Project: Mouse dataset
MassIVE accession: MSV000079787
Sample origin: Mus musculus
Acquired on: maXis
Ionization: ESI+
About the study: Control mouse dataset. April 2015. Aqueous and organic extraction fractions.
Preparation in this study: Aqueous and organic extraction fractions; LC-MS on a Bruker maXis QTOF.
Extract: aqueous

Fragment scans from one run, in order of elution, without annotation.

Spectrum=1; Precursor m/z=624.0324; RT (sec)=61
* 393.972; 3
* 413.977; 3
* 455.988; 3
* 477.990; 6
* 540.007; 12
* 558.014; 5
* 622.029; 100
* 624.032; 3

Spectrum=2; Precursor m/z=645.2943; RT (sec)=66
* 141.101; 23
* 183.149; 28
* 185.089; 48
* 204.037; 20
* 213.089; 100
* 217.082; 27
* 245.080; 20
* 326.161; 28
* 342.162; 25
* 398.927; 36
* 442.175; 33
* 457.178; 27
* 459.195; 28
* 506.247; 34
* 621.274; 24
* 636.306; 22
* 636.764; 28
* 645.286; 30

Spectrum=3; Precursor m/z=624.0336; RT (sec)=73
* 393.967; 2
* 455.984; 3
* 475.994; 2
* 477.988; 5
* 540.003; 14
* 558.013; 5
* 622.029; 100
* 624.033; 2

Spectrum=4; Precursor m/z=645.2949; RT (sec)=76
* 129.101; 33
* 147.113; 25
* 185.091; 100
* 196.060; 27
* 213.086; 83
* 214.086; 32
* 242.148; 31
* 248.159; 54
* 308.151; 34
* 314.102; 27
* 326.170; 31
* 377.188; 22
* 454.229; 47
* 506.241; 27
* 587.779; 24
* 588.274; 22
* 621.270; 28
* 645.294; 53

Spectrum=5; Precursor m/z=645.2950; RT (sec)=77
* 147.110; 19
* 171.081; 20
* 183.148; 30
* 185.091; 72
* 213.086; 100
* 214.085; 21
* 217.081; 21
* 243.108; 22
* 248.159; 26
* 291.127; 18
* 326.168; 22
* 339.202; 16
* 359.193; 16
* 377.203; 16
* 454.230; 20
* 587.778; 15
* 588.287; 17
* 645.302; 29

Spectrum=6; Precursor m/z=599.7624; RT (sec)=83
* 136.075; 100
* 147.111; 15
* 157.094; 16
* 169.094; 18
* 175.072; 16
* 234.142; 18
* 244.130; 14
* 272.125; 11
* 302.095; 16
* 326.173; 13
* 327.157; 15
* 345.178; 17
* 360.038; 12
* 373.203; 17
* 376.259; 12
* 421.482; 13
* 433.252; 12
* 540.268; 13

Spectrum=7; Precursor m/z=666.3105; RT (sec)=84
* 169.061; 10
* 203.100; 19
* 230.113; 13
* 231.097; 22
* 360.138; 11
* 434.069; 11
* 477.982; 12
* 488.200; 22
* 496.957; 10
* 497.192; 11
* 540.001; 10
* 551.277; 11
* 573.315; 13
* 600.243; 14
* 622.030; 100
* 623.029; 14
* 644.320; 12
* 655.299; 11

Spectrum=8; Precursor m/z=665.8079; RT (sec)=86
* 104.055; 10
* 147.074; 15
* 203.102; 32
* 231.099; 18
* 240.101; 11
* 258.110; 14
* 283.168; 11
* 377.154; 15
* 412.217; 18
* 430.175; 10
* 444.753; 11
* 460.189; 11
* 468.149; 11
* 471.687; 10
* 534.758; 12
* 574.302; 11
* 622.025; 100
* 623.030; 11

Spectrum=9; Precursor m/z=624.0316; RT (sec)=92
* 331.952; 3
* 393.968; 2
* 415.973; 2
* 455.987; 2
* 475.990; 4
* 477.990; 5
* 540.006; 15
* 558.016; 5
* 622.029; 100
* 624.032; 3

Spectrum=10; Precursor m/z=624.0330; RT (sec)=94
* 393.969; 3
* 455.986; 3
* 475.995; 3
* 477.988; 6
* 540.004; 14
* 541.012; 2
* 558.015; 4
* 622.028; 100
* 624.030; 3

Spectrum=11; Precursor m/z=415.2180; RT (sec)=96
* 129.102; 15
* 137.066; 14
* 143.112; 10
* 158.089; 12
* 166.083; 15
* 183.117; 10
* 183.149; 13
* 185.094; 10
* 186.124; 10
* 187.105; 100
* 188.112; 14
* 201.123; 23
* 217.120; 15
* 251.129; 10
* 278.122; 10
* 279.082; 10
* 298.167; 10
* 384.140; 10

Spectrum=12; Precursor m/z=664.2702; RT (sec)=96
* 146.082; 17
* 147.051; 17
* 186.085; 59
* 231.095; 19
* 285.959; 16
* 359.446; 17
* 425.339; 17
* 432.223; 23
* 457.455; 17
* 464.501; 19
* 491.449; 17
* 511.049; 17
* 536.773; 24
* 567.450; 17
* 606.763; 36
* 622.028; 100
* 643.263; 17
* 664.275; 20

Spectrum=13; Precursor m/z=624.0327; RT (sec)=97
* 331.952; 2
* 393.968; 4
* 413.975; 2
* 455.988; 2
* 475.993; 3
* 477.989; 7
* 540.004; 14
* 541.004; 2
* 558.014; 5
* 622.029; 100
* 624.033; 3

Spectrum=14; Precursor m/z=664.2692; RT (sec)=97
* 104.051; 15
* 143.091; 10
* 186.128; 9
* 364.660; 10
* 420.992; 11
* 436.169; 9
* 469.170; 11
* 485.038; 12
* 533.696; 13
* 536.764; 9
* 540.698; 11
* 571.602; 11
* 581.762; 9
* 606.749; 12
* 622.028; 100
* 622.123; 13
* 623.029; 16
* 664.278; 25

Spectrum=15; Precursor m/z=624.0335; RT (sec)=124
* 331.955; 2
* 393.970; 4
* 413.974; 2
* 415.973; 2
* 455.984; 3
* 475.993; 4
* 477.989; 4
* 540.007; 11
* 558.013; 4
* 622.029; 100
* 624.031; 3

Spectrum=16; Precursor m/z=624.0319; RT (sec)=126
* 351.959; 2
* 393.970; 3
* 413.976; 3
* 415.970; 2
* 455.987; 4
* 475.992; 5
* 477.986; 6
* 540.007; 16
* 541.008; 3
* 558.016; 7
* 622.028; 100
* 624.030; 4

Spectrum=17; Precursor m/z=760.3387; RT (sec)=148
* 129.102; 71
* 183.147; 21
* 185.093; 56
* 196.062; 25
* 213.085; 100
* 230.150; 37
* 245.074; 41
* 249.110; 19
* 326.169; 38
* 339.197; 23
* 343.192; 27
* 377.199; 32
* 454.228; 20
* 572.188; 21
* 588.220; 25
* 607.275; 20
* 669.322; 19
* 760.341; 69

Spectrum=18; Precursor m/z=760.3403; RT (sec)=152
* 129.102; 31
* 183.150; 18
* 185.092; 44
* 196.059; 23
* 213.086; 100
* 230.148; 29
* 249.108; 21
* 299.186; 12
* 308.155; 12
* 326.169; 41
* 339.199; 13
* 377.200; 22
* 454.228; 23
* 460.241; 15
* 478.247; 33
* 598.260; 18
* 669.308; 12
* 760.337; 78

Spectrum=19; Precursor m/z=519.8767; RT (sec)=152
* 102.057; 27
* 120.083; 29
* 129.099; 100
* 148.061; 36
* 154.049; 23
* 173.089; 29
* 183.149; 25
* 185.091; 37
* 203.102; 25
* 215.142; 23
* 226.079; 23
* 258.074; 28
* 268.084; 24
* 290.129; 23
* 318.140; 34
* 411.653; 26
* 424.237; 30
* 454.166; 26

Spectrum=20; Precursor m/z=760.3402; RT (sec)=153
* 129.103; 38
* 185.091; 40
* 213.087; 100
* 230.149; 27
* 249.107; 37
* 308.160; 20
* 326.171; 34
* 327.168; 20
* 339.201; 17
* 343.196; 16
* 377.201; 28
* 454.227; 24
* 478.247; 17
* 669.316; 15
* 736.325; 15
* 751.823; 17
* 752.329; 17
* 760.340; 93

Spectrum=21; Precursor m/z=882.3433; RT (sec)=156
* 199.107; 22
* 207.110; 14
* 213.089; 14
* 227.101; 32
* 235.110; 17
* 284.125; 20
* 371.152; 20
* 399.142; 18
* 407.154; 15
* 440.171; 15
* 458.190; 36
* 476.200; 100
* 477.201; 37
* 633.249; 31
* 690.293; 14
* 777.305; 20
* 778.306; 21
* 882.346; 87

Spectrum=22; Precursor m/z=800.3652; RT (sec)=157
* 156.100; 22
* 183.114; 23
* 201.121; 98
* 229.116; 100
* 230.112; 21
* 259.092; 20
* 276.160; 21
* 297.193; 17
* 301.149; 73
* 310.175; 26
* 313.136; 18
* 328.190; 28
* 329.180; 18
* 330.129; 19
* 398.168; 21
* 459.240; 19
* 766.299; 18
* 800.376; 52

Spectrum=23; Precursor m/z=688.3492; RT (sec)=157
* 129.101; 27
* 155.081; 15
* 156.076; 11
* 159.957; 11
* 201.118; 14
* 218.146; 34
* 229.083; 42
* 245.076; 44
* 330.131; 21
* 331.233; 14
* 340.122; 19
* 358.124; 71
* 401.208; 10
* 471.206; 25
* 526.757; 11
* 542.251; 11
* 594.800; 11
* 688.345; 100

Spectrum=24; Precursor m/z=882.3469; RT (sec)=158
* 199.105; 11
* 227.103; 41
* 235.109; 15
* 284.122; 16
* 371.151; 12
* 389.133; 12
* 399.153; 12
* 407.155; 18
* 458.183; 18
* 476.198; 100
* 477.201; 22
* 504.209; 10
* 633.245; 23
* 648.250; 14
* 690.268; 18
* 759.295; 11
* 777.307; 17
* 882.346; 87

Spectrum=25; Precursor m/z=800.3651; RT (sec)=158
* 141.105; 13
* 183.112; 20
* 199.068; 13
* 201.123; 68
* 204.100; 18
* 211.110; 17
* 229.117; 100
* 230.118; 13
* 259.092; 14
* 284.118; 19
* 301.151; 88
* 310.172; 32
* 328.188; 32
* 358.154; 13
* 439.224; 15
* 457.228; 23
* 734.841; 16
* 800.367; 33

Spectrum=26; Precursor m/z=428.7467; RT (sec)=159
* 98.061; 20
* 110.071; 36
* 129.103; 22
* 136.076; 20
* 141.100; 28
* 145.098; 100
* 155.080; 24
* 169.094; 21
* 171.113; 23
* 173.090; 58
* 175.119; 58
* 183.149; 23
* 211.142; 25
* 215.139; 29
* 226.113; 28
* 254.155; 22
* 287.137; 23
* 417.245; 33

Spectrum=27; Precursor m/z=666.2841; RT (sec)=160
* 118.089; 26
* 155.080; 32
* 187.066; 26
* 189.123; 45
* 203.102; 26
* 231.100; 40
* 241.082; 29
* 258.107; 41
* 281.083; 23
* 355.117; 27
* 377.154; 38
* 488.199; 48
* 528.192; 41
* 544.216; 23
* 545.219; 36
* 622.033; 100
* 643.272; 26
* 664.312; 25

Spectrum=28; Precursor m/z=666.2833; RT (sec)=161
* 118.083; 33
* 129.067; 30
* 187.071; 38
* 189.123; 30
* 203.101; 58
* 231.096; 100
* 244.091; 30
* 258.106; 38
* 284.118; 40
* 359.150; 31
* 360.139; 30
* 413.164; 36
* 488.202; 40
* 528.199; 36
* 529.202; 27
* 545.215; 25
* 622.034; 83
* 656.255; 36

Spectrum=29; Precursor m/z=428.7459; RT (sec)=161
* 110.072; 44
* 129.101; 48
* 136.073; 44
* 145.097; 63
* 157.133; 41
* 159.077; 45
* 164.112; 34
* 169.133; 37
* 171.109; 58
* 173.089; 61
* 175.117; 55
* 183.149; 100
* 199.109; 45
* 215.141; 37
* 251.150; 34
* 287.138; 35
* 345.208; 51
* 389.173; 34

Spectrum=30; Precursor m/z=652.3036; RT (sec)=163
* 131.120; 24
* 175.115; 28
* 183.154; 33
* 185.093; 100
* 200.100; 27
* 213.086; 85
* 231.095; 25
* 262.178; 59
* 277.126; 24
* 308.158; 34
* 326.167; 36
* 327.172; 26
* 374.115; 31
* 391.212; 24
* 454.219; 25
* 520.266; 33
* 643.789; 25
* 652.301; 40
